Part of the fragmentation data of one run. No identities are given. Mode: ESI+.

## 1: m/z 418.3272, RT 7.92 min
Ion m/z: 81.0349 95.0514 106.9842 109.0690 119.0570 123.0864 124.0137 125.0155 137.1050 145.0714 151.1255 165.0663 343.1813 357.1899
I: 0.05 0.19 0.06 0.18 0.05 0.06 1.00 0.11 0.07 0.06 0.04 0.19 0.08 0.04

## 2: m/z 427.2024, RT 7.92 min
Ion m/z: 95.0512 119.0530 147.0877 159.0916 173.0681 183.0926 184.0511 239.1584 267.1564 367.1785 368.1786 424.3133 425.3172 427.2022
I: 0.05 0.05 0.05 0.05 0.05 0.05 0.06 0.04 0.07 0.91 0.23 0.12 0.05 1.00

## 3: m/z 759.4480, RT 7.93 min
Ion m/z: 184.0502 355.2146 356.2156 367.1783 368.1817 427.2015 428.2085 655.4323 656.4396 699.4251 700.4294 701.4328 757.4337 759.4473
I: 0.03 0.08 0.01 0.10 0.03 0.05 0.02 0.03 0.01 0.51 0.25 0.06 0.03 1.00

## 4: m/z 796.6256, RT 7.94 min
Ion m/z: 86.0608 104.0746 124.9697 132.0741 184.0510 185.0538 445.2137 446.2177 793.4551 793.5745 794.4544 794.5884 796.6230
I: 0.01 0.04 0.02 0.01 1.00 0.07 0.12 0.04 0.11 0.05 0.07 0.03 0.06

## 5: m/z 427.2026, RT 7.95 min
Ion m/z: 81.0319 124.9697 155.0599 157.0774 184.0504 335.1588 359.1813 362.1837 367.1780 368.1791 369.1832 385.1920 424.3195 427.2017
I: 0.04 0.04 0.04 0.04 0.04 0.04 0.05 0.04 1.00 0.21 0.09 0.04 0.05 0.76

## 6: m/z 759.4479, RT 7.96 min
Ion m/z: 184.0506 355.2143 367.1786 368.1830 369.1931 427.2032 428.2091 655.4349 697.4097 699.4258 700.4285 701.4324 757.4324 759.4475
I: 0.05 0.09 0.13 0.03 0.03 0.07 0.06 0.03 0.03 0.52 0.26 0.07 0.06 1.00

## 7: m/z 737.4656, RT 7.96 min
Ion m/z: 165.0667 184.0505 239.1617 285.1690 295.1532 301.2022 313.1660 334.2020 361.2628 567.3835 577.3635 595.3803 596.3812 613.5580
I: 0.10 1.00 0.06 0.06 0.07 0.07 0.15 0.09 0.08 0.08 0.06 0.10 0.06 0.06

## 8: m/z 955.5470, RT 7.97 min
Ion m/z: 184.0509 517.2740 541.3672 542.3741 653.3120 654.3214 679.3271 680.3315 705.3447 759.4402 793.4825 794.4996 818.5980 955.5482
I: 0.03 0.01 0.02 0.01 0.07 0.02 0.04 0.02 0.02 0.01 0.01 0.01 0.01 1.00

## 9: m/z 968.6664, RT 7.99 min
Ion m/z: 104.0741 132.0718 283.0044 314.0867 315.0970 530.3615 541.3693 544.3622 545.3626 546.3682 562.3705 563.3705 564.3749 968.6665
I: 0.06 0.04 0.01 0.10 0.01 0.01 0.01 0.67 0.20 0.05 0.22 0.07 0.01 1.00

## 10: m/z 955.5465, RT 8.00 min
Ion m/z: 104.0729 390.0291 427.2038 491.2584 541.3718 542.3749 653.3185 654.3181 655.3151 705.3522 706.3583 793.4938 794.4924 955.5460
I: 0.01 0.01 0.01 0.01 0.02 0.01 0.08 0.03 0.01 0.02 0.01 0.01 0.01 1.00

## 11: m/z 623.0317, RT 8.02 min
Ion m/z: 289.9294 331.9426 351.9488 393.9640 413.9706 415.9659 455.9819 457.9768 475.9885 477.9850 540.0039 541.0049 558.0150 623.0320
I: 0.04 0.08 0.05 0.15 0.11 0.10 0.13 0.04 0.15 0.26 0.76 0.09 0.22 1.00

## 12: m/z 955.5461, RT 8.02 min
Ion m/z: 135.0895 163.0344 283.0028 347.0763 390.0248 541.3664 542.3682 543.3857 653.3182 654.3171 705.3555 759.4362 793.5024 955.5475
I: 0.02 0.01 0.02 0.02 0.02 0.08 0.02 0.02 0.09 0.02 0.02 0.02 0.01 1.00

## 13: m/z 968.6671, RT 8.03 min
Ion m/z: 104.0747 132.0735 184.0521 314.0880 315.0932 541.3663 542.3727 544.3611 545.3649 546.3672 562.3705 563.3777 564.3741 968.6664
I: 0.08 0.04 0.02 0.13 0.02 0.03 0.02 0.69 0.24 0.03 0.22 0.10 0.02 1.00

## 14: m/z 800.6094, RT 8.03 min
Ion m/z: 86.0608 104.0747 105.0769 124.9700 132.0740 178.0853 184.0507 185.0544 186.0566 541.3710 743.4201 797.6259 798.6348 800.6088
I: 0.02 0.13 0.02 0.02 0.06 0.02 1.00 0.10 0.02 0.02 0.02 0.06 0.05 0.82

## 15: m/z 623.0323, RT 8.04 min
Ion m/z: 289.9282 331.9423 351.9509 353.9443 393.9628 413.9695 415.9647 455.9817 475.9894 477.9842 540.0037 541.0068 558.0148 623.0319
I: 0.06 0.09 0.06 0.05 0.19 0.11 0.11 0.15 0.17 0.32 0.85 0.08 0.25 1.00

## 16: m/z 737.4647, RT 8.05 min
Ion m/z: 109.0700 133.0731 184.0510 301.2056 313.1696 361.2621 385.1891 386.1996 567.3857 595.3729 613.3882 613.5583 734.4377 735.4371
I: 0.06 0.06 1.00 0.09 0.11 0.11 0.10 0.09 0.07 0.12 0.09 0.10 0.16 0.08

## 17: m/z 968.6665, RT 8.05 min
Ion m/z: 104.0740 132.0743 230.1213 314.0876 530.3427 541.3682 544.3602 545.3654 546.3689 562.3725 563.3795 564.3801 688.3016 968.6655
I: 0.07 0.05 0.01 0.11 0.01 0.01 0.69 0.23 0.04 0.21 0.06 0.02 0.02 1.00

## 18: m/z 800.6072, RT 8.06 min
Ion m/z: 86.0617 104.0746 124.9696 132.0732 133.0762 178.0827 184.0507 185.0527 186.0556 490.3719 743.4218 797.6271 798.6387 800.6089
I: 0.02 0.13 0.01 0.12 0.01 0.02 0.94 0.14 0.03 0.01 0.03 0.06 0.05 1.00

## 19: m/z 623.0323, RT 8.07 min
Ion m/z: 289.9283 331.9409 351.9509 393.9621 413.9691 415.9659 455.9824 457.9766 475.9896 477.9838 540.0036 541.0059 558.0153 623.0322
I: 0.07 0.10 0.09 0.22 0.14 0.12 0.22 0.06 0.22 0.38 0.95 0.12 0.32 1.00

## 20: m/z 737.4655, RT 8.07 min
Ion m/z: 107.0542 184.0508 257.1719 285.1709 313.1672 361.2649 385.1880 386.1933 567.3857 595.3752 613.3854 613.5541 734.4305 735.4424
I: 0.07 1.00 0.07 0.08 0.16 0.09 0.15 0.11 0.08 0.09 0.07 0.08 0.27 0.17

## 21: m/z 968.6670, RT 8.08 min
Ion m/z: 104.0750 132.0760 184.0510 314.0858 530.3375 544.3616 545.3654 546.3702 562.3722 563.3740 564.3863 624.3358 760.4479 968.6656
I: 0.06 0.02 0.01 0.06 0.01 0.58 0.22 0.03 0.22 0.09 0.02 0.01 0.01 1.00

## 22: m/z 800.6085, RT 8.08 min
Ion m/z: 86.0624 104.0746 124.9714 132.0728 178.0854 184.0508 185.0549 186.0567 313.1677 427.2033 743.4174 797.6273 798.6348 800.6084
I: 0.01 0.21 0.03 0.07 0.01 0.99 0.13 0.03 0.01 0.02 0.03 0.06 0.04 1.00

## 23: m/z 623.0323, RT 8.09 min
Ion m/z: 289.9287 331.9419 351.9498 393.9630 413.9706 415.9654 455.9816 475.9885 477.9853 478.9849 540.0040 541.0078 558.0140 623.0311
I: 0.06 0.09 0.08 0.18 0.12 0.12 0.16 0.20 0.37 0.05 0.87 0.09 0.35 1.00

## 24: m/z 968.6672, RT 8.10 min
Ion m/z: 104.0750 132.0745 184.0516 283.0030 314.0866 315.0942 544.3619 545.3649 546.3647 562.3721 563.3749 564.3716 688.3029 968.6650
I: 0.08 0.06 0.01 0.01 0.11 0.01 0.63 0.22 0.04 0.18 0.08 0.01 0.01 1.00

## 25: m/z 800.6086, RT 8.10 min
Ion m/z: 86.0619 104.0745 124.9709 132.0729 178.0838 184.0507 185.0536 186.0562 361.2675 427.2040 796.6344 797.6293 798.6330 800.6085
I: 0.02 0.18 0.02 0.06 0.01 0.94 0.11 0.02 0.01 0.01 0.02 0.05 0.04 1.00

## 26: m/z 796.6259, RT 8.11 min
Ion m/z: 86.0595 104.0746 124.9702 132.0723 184.0506 185.0536 186.0548 793.6040 794.6105 796.6273
I: 0.01 0.05 0.02 0.02 1.00 0.06 0.01 0.02 0.03 0.07

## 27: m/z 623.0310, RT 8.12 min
Ion m/z: 289.9294 331.9427 351.9495 393.9621 413.9697 415.9650 455.9826 457.9797 475.9895 477.9850 540.0037 541.0069 558.0150 623.0316
I: 0.08 0.11 0.09 0.23 0.15 0.12 0.17 0.06 0.19 0.33 0.90 0.09 0.31 1.00

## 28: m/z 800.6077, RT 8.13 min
Ion m/z: 86.0611 104.0743 105.0802 124.9709 132.0733 178.0847 184.0507 185.0536 186.0572 427.2083 796.6262 797.6281 798.6337 800.6096
I: 0.02 0.17 0.01 0.02 0.07 0.02 0.93 0.11 0.02 0.02 0.02 0.05 0.05 1.00

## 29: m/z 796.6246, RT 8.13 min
Ion m/z: 86.0605 104.0741 124.9703 132.0735 184.0510 185.0534 793.4537 793.6050 794.6096 796.6234
I: 0.01 0.06 0.02 0.04 1.00 0.07 0.01 0.02 0.02 0.08

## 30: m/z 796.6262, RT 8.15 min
Ion m/z: 86.0607 104.0744 124.9703 132.0732 184.0505 185.0533 793.4576 793.6029 794.4673 794.6131 796.6252
I: 0.01 0.05 0.02 0.03 1.00 0.05 0.02 0.02 0.01 0.01 0.05

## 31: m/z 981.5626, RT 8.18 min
Ion m/z: 104.0720 184.0535 347.0817 365.0952 517.2703 679.3352 680.3337 705.3454 706.3557 707.3460 819.5137 820.5126 981.5629
I: 0.01 0.01 0.01 0.01 0.01 0.06 0.03 0.03 0.01 0.01 0.01 0.01 1.00

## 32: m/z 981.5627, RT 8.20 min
Ion m/z: 184.0515 333.2332 347.0815 365.1012 517.2696 518.2770 679.3306 680.3365 681.3394 705.3434 706.3569 819.5081 820.5178 981.5630
I: 0.01 0.01 0.01 0.01 0.01 0.01 0.08 0.05 0.01 0.04 0.02 0.01 0.01 1.00

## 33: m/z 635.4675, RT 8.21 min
Ion m/z: 119.0555 121.0706 131.0573 133.0740 145.0731 147.0901 157.0752 173.1096 175.1251 185.1109 285.2052 333.2310 334.2319 635.4684
I: 0.37 0.25 0.29 0.30 0.33 0.39 0.35 0.25 0.40 0.27 0.34 1.00 0.27 0.86

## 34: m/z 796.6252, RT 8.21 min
Ion m/z: 86.0604 104.0741 124.9705 132.0732 184.0507 185.0538 333.2306 794.6084 796.6236
I: 0.01 0.05 0.01 0.03 1.00 0.07 0.03 0.02 0.06

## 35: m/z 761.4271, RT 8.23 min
Ion m/z: 184.0502 325.2013 341.1618 341.1976 342.2013 369.1939 370.1983 384.2183 385.1544 385.1878 428.2096 429.2127 759.4491 761.4327
I: 0.37 0.28 0.18 0.70 0.19 1.00 0.25 0.55 0.36 0.21 0.86 0.23 0.34 0.21

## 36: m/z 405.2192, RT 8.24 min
Ion m/z: 121.0706 131.0565 149.0696 157.0750 159.0540 169.0769 183.0943 185.1078 239.1608 249.1464 267.1604 285.1698 295.1549 313.1692
I: 0.25 0.29 0.27 0.29 0.28 0.38 0.64 0.25 0.86 0.28 0.63 0.53 1.00 0.39

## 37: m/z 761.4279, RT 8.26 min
Ion m/z: 184.0504 325.2018 341.1644 341.1976 342.2015 369.1942 370.1986 384.2180 385.1540 385.1912 428.2094 429.2110 699.4239 759.4494
I: 0.38 0.22 0.26 0.71 0.19 1.00 0.28 0.56 0.45 0.26 0.82 0.21 0.22 0.65

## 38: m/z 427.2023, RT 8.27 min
Ion m/z: 123.0502 158.9378 161.0738 184.0469 184.8662 191.0854 253.0967 267.1592 308.3209 366.3622 367.1779 368.1815 425.3400 427.2031
I: 0.03 0.04 0.07 0.05 0.07 0.05 0.03 0.04 0.04 0.16 1.00 0.16 0.05 0.91

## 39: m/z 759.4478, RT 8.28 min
Ion m/z: 184.0509 341.1976 355.2134 356.2184 367.1777 368.1847 369.1949 427.2029 428.2066 655.4348 699.4244 700.4295 701.4340 759.4476
I: 0.19 0.02 0.13 0.02 0.11 0.02 0.03 0.11 0.05 0.04 0.34 0.19 0.05 1.00

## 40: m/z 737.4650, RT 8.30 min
Ion m/z: 85.0660 184.0499 239.1606 255.1962 267.1576 285.1707 295.1562 301.2027 313.1672 361.2643 555.4945 556.4999 567.3856 613.5587
I: 0.08 1.00 0.12 0.22 0.10 0.13 0.17 0.15 0.38 0.19 0.43 0.11 0.09 0.11

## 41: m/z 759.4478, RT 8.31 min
Ion m/z: 184.0506 355.2132 356.2171 367.1790 368.1829 369.1924 385.1543 427.2027 428.2089 655.4340 699.4258 700.4278 701.4307 759.4475
I: 0.11 0.15 0.03 0.14 0.04 0.04 0.03 0.10 0.07 0.04 0.37 0.19 0.04 1.00

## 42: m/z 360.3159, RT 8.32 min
Ion m/z: 79.0180 90.9417 95.0506 103.0223 105.0372 106.0418 122.0677 135.0911 145.0714 157.0762 173.1082 195.0947 256.2477 360.3162
I: 0.02 0.01 0.03 0.07 1.00 0.11 0.20 0.02 0.04 0.03 0.03 0.02 0.07 0.27

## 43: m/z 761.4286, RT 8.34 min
Ion m/z: 184.0508 341.1618 341.1980 355.2144 369.1949 370.1967 384.2186 385.1538 386.1579 427.2032 428.2096 429.2132 699.4281 759.4473
I: 0.72 0.17 0.45 0.21 0.89 0.21 0.40 0.75 0.19 0.18 1.00 0.26 0.41 1.00

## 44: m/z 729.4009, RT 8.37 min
Ion m/z: 184.0508 321.3049 335.1495 357.1945 385.1895 395.1714 427.1997 428.3665 505.2936 669.3770 670.3817 671.3835 726.5862 729.4002
I: 0.09 0.03 0.02 0.02 0.02 0.01 0.02 0.02 0.03 0.30 0.12 0.03 0.01 1.00

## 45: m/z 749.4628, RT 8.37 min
Ion m/z: 184.0507 185.0547 186.0551 285.1705 313.1700 361.2650 385.1887 392.2850 445.2138 446.2185 447.2238 746.6080 747.6092 749.4628
I: 0.90 0.09 0.02 0.02 0.02 0.09 0.04 0.03 1.00 0.28 0.03 0.06 0.05 0.48

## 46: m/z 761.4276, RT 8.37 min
Ion m/z: 184.0504 185.0526 355.2153 367.1797 369.1920 385.1552 427.2006 428.2107 699.4259 700.4283 703.4658 758.4426 758.5751 759.4462
I: 1.00 0.07 0.11 0.12 0.18 0.12 0.26 0.27 0.24 0.13 0.08 0.06 0.06 0.71

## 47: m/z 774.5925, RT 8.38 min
Ion m/z: 104.0741 132.0738 184.0507 185.0543 309.2300 367.1803 427.2066 445.2159 731.5073 733.5137 771.6204 772.5064 772.6223 774.5950
I: 0.08 0.03 1.00 0.07 0.01 0.02 0.03 0.03 0.01 0.02 0.04 0.01 0.04 0.50

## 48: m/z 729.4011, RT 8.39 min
Ion m/z: 184.0505 321.3064 325.2627 367.1817 385.1964 395.1817 399.2063 427.2056 428.3632 505.2931 669.3781 670.3829 727.4196 729.4005
I: 0.28 0.10 0.04 0.03 0.07 0.03 0.05 0.06 0.05 0.04 0.30 0.14 0.04 1.00

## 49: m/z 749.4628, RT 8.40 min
Ion m/z: 184.0507 185.0526 341.1989 342.2029 361.2654 392.2892 427.2044 428.2061 445.2141 446.2150 563.4611 746.6056 747.6183 749.4630
I: 1.00 0.05 0.04 0.03 0.08 0.03 0.05 0.04 0.34 0.10 0.02 0.05 0.04 0.17

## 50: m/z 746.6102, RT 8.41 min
Ion m/z: 86.0616 124.9712 184.0507 185.0534 341.1964 342.2038 367.1761 427.2034 428.2045 445.2151 446.2163 563.4667 564.4711 746.6099
I: 0.02 0.02 1.00 0.06 0.10 0.03 0.04 0.16 0.04 0.12 0.02 0.04 0.02 0.05

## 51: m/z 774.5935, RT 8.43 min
Ion m/z: 104.0751 124.9702 132.0746 163.9818 184.0504 185.0536 186.0555 367.1792 427.2009 428.2073 445.2153 771.6085 772.6205 774.5942
I: 0.06 0.03 0.03 0.03 1.00 0.14 0.02 0.04 0.13 0.03 0.03 0.02 0.06 0.38

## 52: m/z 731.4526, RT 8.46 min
Ion m/z: 184.0502 321.3019 355.2153 367.1756 385.1925 399.2077 400.2126 427.2010 428.3658 669.3987 728.5934 729.4339 729.5997 731.4518
I: 0.44 0.11 0.06 0.06 0.05 0.21 0.11 0.09 0.17 0.05 0.09 0.28 0.06 1.00

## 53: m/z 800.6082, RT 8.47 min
Ion m/z: 86.0612 104.0743 105.0770 124.9698 132.0731 178.0844 184.0509 185.0536 186.0547 472.3615 544.3594 797.6279 798.6368 800.6077
I: 0.01 0.18 0.01 0.01 0.11 0.02 0.64 0.08 0.02 0.01 0.01 0.04 0.03 1.00

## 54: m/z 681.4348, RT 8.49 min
Ion m/z: 84.9912 133.0720 177.1367 369.1933 370.1973 385.1969 429.2203 621.4079 678.4338 678.4774 678.5666 679.3971 679.5331 681.4346
I: 0.08 0.07 0.08 0.18 0.06 0.07 0.06 0.08 0.07 0.09 0.09 0.49 0.09 1.00

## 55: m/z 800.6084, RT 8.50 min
Ion m/z: 86.0607 104.0744 105.0776 124.9696 132.0733 178.0844 184.0507 185.0540 186.0558 796.6273 797.6268 798.5436 798.6309 800.6074
I: 0.02 0.22 0.01 0.01 0.10 0.02 0.62 0.06 0.01 0.01 0.04 0.01 0.03 1.00

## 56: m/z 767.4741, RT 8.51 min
Ion m/z: 109.0697 124.9691 184.0504 185.0537 321.3031 333.2312 491.2580 492.2593 517.2741 518.2790 709.5120 767.4739
I: 0.01 0.01 1.00 0.06 0.02 0.01 0.11 0.03 0.09 0.03 0.01 0.79

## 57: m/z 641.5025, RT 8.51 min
Ion m/z: 109.0694 260.2216 262.2378 264.2526 280.2480 334.2980 498.4635 499.4667 500.4777 502.4933 516.4741 517.4775 518.4886 520.5057
I: 0.14 0.41 0.21 0.20 0.13 0.23 0.88 0.33 0.39 0.23 1.00 0.42 0.48 0.21

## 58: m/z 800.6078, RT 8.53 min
Ion m/z: 86.0605 104.0747 105.0782 124.9704 132.0732 178.0829 184.0505 185.0541 186.0545 472.3599 544.3589 797.6326 798.6353 800.6080
I: 0.01 0.18 0.02 0.02 0.08 0.02 0.64 0.08 0.01 0.01 0.01 0.04 0.02 1.00

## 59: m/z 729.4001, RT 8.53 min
Ion m/z: 184.0502 321.3025 335.1516 357.1920 358.1953 395.1735 396.1768 399.2063 428.3652 505.2879 669.3781 670.3809 671.3864 729.4002
I: 0.07 0.02 0.03 0.07 0.02 0.05 0.02 0.02 0.02 0.05 0.48 0.20 0.05 1.00

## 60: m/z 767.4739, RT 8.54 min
Ion m/z: 86.0613 124.9703 184.0504 185.0533 321.3046 491.2576 492.2609 517.2753 709.5181 767.4749
I: 0.01 0.02 1.00 0.05 0.02 0.03 0.01 0.04 0.02 0.22

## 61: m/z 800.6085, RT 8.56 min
Ion m/z: 86.0606 104.0747 105.0792 124.9708 132.0738 133.0761 178.0840 184.0506 185.0543 186.0555 544.3623 797.6294 798.6372 800.6086
I: 0.01 0.23 0.01 0.01 0.11 0.01 0.02 0.66 0.08 0.01 0.01 0.03 0.03 1.00

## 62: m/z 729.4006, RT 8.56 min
Ion m/z: 184.0510 321.3009 355.2146 357.1949 395.1762 399.2051 428.3668 505.2895 585.5198 586.5227 669.3766 670.3776 671.3825 729.3995
I: 0.24 0.06 0.04 0.10 0.06 0.09 0.09 0.07 0.06 0.04 0.57 0.19 0.06 1.00

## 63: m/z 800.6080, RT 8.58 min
Ion m/z: 86.0618 104.0746 105.0775 124.9710 132.0731 178.0846 184.0506 185.0535 186.0565 544.3619 797.6276 798.5500 798.6407 800.6077
I: 0.01 0.19 0.02 0.02 0.09 0.02 0.64 0.08 0.02 0.01 0.04 0.01 0.02 1.00

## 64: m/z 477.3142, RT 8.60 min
Ion m/z: 104.0737 153.0278 165.0667 166.0707 184.8629 365.1839 366.1878 417.2960 475.4054 477.3162
I: 0.04 0.23 0.13 0.05 0.04 0.29 0.06 0.04 0.04 1.00

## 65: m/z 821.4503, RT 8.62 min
Ion m/z: 146.9542 184.0504 399.2103 445.2119 446.2179 603.4984 635.5358 636.5375 759.5346 760.5370 763.5100 818.6094 819.6060 821.4484
I: 0.10 1.00 0.06 0.11 0.07 0.06 0.06 0.06 0.22 0.14 0.17 0.17 0.09 0.99

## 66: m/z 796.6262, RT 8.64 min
Ion m/z: 86.0614 104.0745 124.9702 132.0729 184.0506 185.0540 793.4882 794.4907 796.6246
I: 0.02 0.07 0.02 0.04 1.00 0.07 0.01 0.01 0.07

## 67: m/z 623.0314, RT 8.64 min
Ion m/z: 331.9428 351.9500 353.9447 393.9620 413.9673 415.9656 455.9815 457.9772 475.9890 477.9837 540.0031 541.0065 558.0142 623.0316
I: 0.09 0.06 0.04 0.15 0.09 0.09 0.13 0.05 0.17 0.32 0.84 0.10 0.25 1.00

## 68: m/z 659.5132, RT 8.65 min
Ion m/z: 245.2107 262.2371 263.2412 292.2505 296.2442 350.2967 486.4643 498.4655 516.4744 517.4769 518.4816 534.4854 535.4896 536.4919
I: 0.06 0.73 0.14 0.05 0.17 0.06 0.07 0.07 0.82 0.33 0.05 1.00 0.39 0.07

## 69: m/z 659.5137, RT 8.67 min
Ion m/z: 245.2090 262.2368 263.2398 278.2343 296.2443 350.2965 486.4607 498.4619 516.4749 517.4781 518.4804 534.4851 535.4883 536.4903
I: 0.06 0.73 0.16 0.06 0.17 0.07 0.09 0.05 0.82 0.33 0.06 1.00 0.42 0.08

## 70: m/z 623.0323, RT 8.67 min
Ion m/z: 289.9279 331.9404 351.9494 353.9448 393.9621 413.9690 415.9647 455.9825 475.9878 477.9856 540.0036 541.0060 558.0164 623.0314
I: 0.05 0.09 0.06 0.05 0.16 0.11 0.12 0.14 0.17 0.29 0.79 0.08 0.23 1.00

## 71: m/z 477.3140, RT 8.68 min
Ion m/z: 125.0299 135.0149 153.0285 154.0318 171.0412 172.0463 305.1599 306.1648 365.1845 366.1883 417.2926 418.2956 475.3311 477.3136
I: 0.11 0.09 0.63 0.06 0.44 0.04 0.13 0.04 0.20 0.07 0.15 0.04 0.04 1.00

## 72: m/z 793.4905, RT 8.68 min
Ion m/z: 124.9705 184.0506 185.0541 477.3109 517.2740 518.2756 790.5845 793.4899
I: 0.02 1.00 0.04 0.01 0.10 0.03 0.01 0.39

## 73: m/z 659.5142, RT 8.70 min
Ion m/z: 245.2088 262.2376 263.2407 292.2488 296.2457 486.4619 498.4624 516.4745 517.4766 518.4803 534.4855 535.4889 536.4935 657.4353
I: 0.06 0.76 0.17 0.07 0.19 0.09 0.06 0.85 0.36 0.06 1.00 0.37 0.08 0.29

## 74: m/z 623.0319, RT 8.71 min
Ion m/z: 289.9296 331.9406 351.9495 393.9626 413.9703 415.9660 455.9826 457.9748 475.9890 477.9840 540.0036 541.0062 558.0144 623.0310
I: 0.05 0.09 0.07 0.19 0.12 0.13 0.19 0.05 0.19 0.33 0.87 0.10 0.26 1.00

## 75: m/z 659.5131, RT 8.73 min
Ion m/z: 245.2101 262.2375 263.2408 292.2511 296.2444 486.4621 498.4616 516.4744 517.4771 518.4796 534.4855 535.4888 536.4910 657.4370
I: 0.07 0.74 0.18 0.06 0.20 0.09 0.07 0.81 0.35 0.06 1.00 0.36 0.08 0.14

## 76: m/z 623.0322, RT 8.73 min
Ion m/z: 289.9286 331.9431 351.9506 393.9626 413.9693 415.9661 455.9829 457.9762 475.9879 477.9842 540.0031 541.0073 558.0145 623.0328
I: 0.05 0.10 0.07 0.19 0.11 0.09 0.14 0.05 0.17 0.32 0.79 0.07 0.24 1.00

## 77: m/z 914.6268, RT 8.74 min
Ion m/z: 104.0740 257.2092 274.2403 280.2480 376.3120 394.3227 554.4891 555.4949 572.5010 573.5027 734.5579 910.7194 911.7250 912.7246
I: 0.29 0.81 0.38 0.92 0.34 0.51 0.76 0.34 0.88 0.32 0.31 0.84 1.00 0.41

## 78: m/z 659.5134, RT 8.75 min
Ion m/z: 245.2100 262.2372 263.2403 296.2455 350.2954 486.4677 498.4653 516.4741 517.4776 518.4808 534.4855 535.4885 536.4913 657.4340
I: 0.04 0.67 0.13 0.19 0.07 0.04 0.06 0.85 0.31 0.06 1.00 0.39 0.05 0.13

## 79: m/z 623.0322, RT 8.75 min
Ion m/z: 289.9277 331.9437 351.9504 393.9621 413.9700 415.9668 455.9828 457.9806 475.9878 477.9837 540.0037 541.0074 558.0145 623.0320
I: 0.06 0.09 0.06 0.17 0.11 0.11 0.13 0.05 0.17 0.31 0.83 0.09 0.25 1.00

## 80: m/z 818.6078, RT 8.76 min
Ion m/z: 86.0608 146.9550 184.0506 427.2018 613.5529 614.5565 635.5377 636.5408 637.5447 759.5338 760.5367 761.5393 763.5165 818.6080
I: 0.06 0.26 0.60 0.05 0.17 0.06 0.32 0.15 0.05 1.00 0.52 0.20 0.09 0.80

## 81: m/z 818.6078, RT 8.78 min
Ion m/z: 86.0610 146.9549 184.0509 613.5538 614.5589 635.5359 636.5402 759.5335 760.5364 761.5430 763.5217 764.5112 816.5992 818.6083
I: 0.07 0.33 0.66 0.16 0.11 0.38 0.17 1.00 0.60 0.15 0.07 0.05 0.06 0.71

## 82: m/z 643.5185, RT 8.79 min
Ion m/z: 262.2372 263.2397 264.2528 280.2491 334.2964 500.4805 501.4820 502.4916 503.4934 518.4896 519.4901 520.5036 522.5220 641.4413
I: 0.60 0.18 0.18 0.35 0.07 0.95 0.35 0.30 0.07 1.00 0.36 0.27 0.26 0.09

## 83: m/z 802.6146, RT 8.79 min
Ion m/z: 104.0745 132.0728 178.0845 184.0505 185.0544 186.0559 544.3611 799.6387 800.6075 802.6158
I: 0.17 0.07 0.02 0.16 0.04 0.02 0.01 0.01 1.00 0.14

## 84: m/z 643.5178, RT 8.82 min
Ion m/z: 95.0518 262.2377 263.2422 264.2529 280.2484 281.2529 500.4781 501.4825 502.4930 503.4994 518.4895 519.4946 520.5052 522.5212
I: 0.07 0.68 0.17 0.13 0.33 0.07 1.00 0.42 0.22 0.08 0.97 0.44 0.29 0.18

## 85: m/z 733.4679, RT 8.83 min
Ion m/z: 184.0506 321.3028 322.3077 325.2645 357.1633 361.2649 369.1943 370.1994 429.2191 430.2255 673.4486 679.4695 731.4529 733.4672
I: 0.17 0.05 0.03 0.03 0.03 0.04 0.23 0.07 0.12 0.04 0.05 0.04 0.04 1.00

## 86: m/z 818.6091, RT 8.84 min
Ion m/z: 86.0610 146.9544 184.0509 613.5526 614.5599 635.5371 636.5406 759.5314 760.5363 761.5400 763.5134 798.5915 816.6006 818.6077
I: 0.05 0.29 0.51 0.14 0.07 0.33 0.15 1.00 0.54 0.14 0.06 0.06 0.09 0.66

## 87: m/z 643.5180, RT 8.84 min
Ion m/z: 245.2083 256.2472 262.2371 263.2402 264.2508 280.2485 500.4776 501.4812 502.4914 518.4889 519.4933 520.5045 522.5234 625.4970
I: 0.04 0.05 0.55 0.14 0.07 0.23 1.00 0.35 0.19 0.86 0.37 0.18 0.09 0.04

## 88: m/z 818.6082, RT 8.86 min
Ion m/z: 86.0609 146.9550 184.0508 613.5542 614.5598 635.5396 636.5435 759.5338 760.5360 761.5400 763.5142 798.5927 816.6035 818.6069
I: 0.07 0.30 0.47 0.17 0.09 0.36 0.19 1.00 0.60 0.18 0.06 0.06 0.16 0.73

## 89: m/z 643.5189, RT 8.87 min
Ion m/z: 256.2472 262.2369 263.2402 264.2531 280.2486 281.2509 334.3010 500.4789 501.4823 502.4893 518.4902 519.4932 520.5026 522.5214
I: 0.04 0.59 0.14 0.06 0.23 0.05 0.04 0.94 0.33 0.12 1.00 0.39 0.14 0.07

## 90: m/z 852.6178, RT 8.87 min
Ion m/z: 71.0472 85.0657 99.0829 113.1012 155.1555 184.0496 415.3108 425.2968 428.3089 665.5882 666.5922 667.6030 668.6063 669.6088
I: 0.03 0.07 0.04 0.05 0.05 0.38 0.05 0.05 0.08 0.13 0.08 1.00 0.54 0.10

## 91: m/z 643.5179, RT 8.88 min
Ion m/z: 109.0690 256.2487 262.2368 263.2401 280.2496 281.2548 334.2974 500.4784 501.4825 502.4891 518.4898 519.4935 520.5012 625.5086
I: 0.03 0.04 0.64 0.13 0.23 0.06 0.04 0.97 0.34 0.09 1.00 0.38 0.10 0.04

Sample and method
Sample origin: Sarcophyton glaucum
Instrument: maXis
This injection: material: soft coral crude extract; extract: dichloromethane-methanol (1:1); latitude and longitude as deposited: 6.98 N, 134.22 E; method: C18 reverse phase, ESI positive, maXis; setting: Peleliu; strain: S. glaucum clade F
Study: Sarcophyton coral samples from Palau
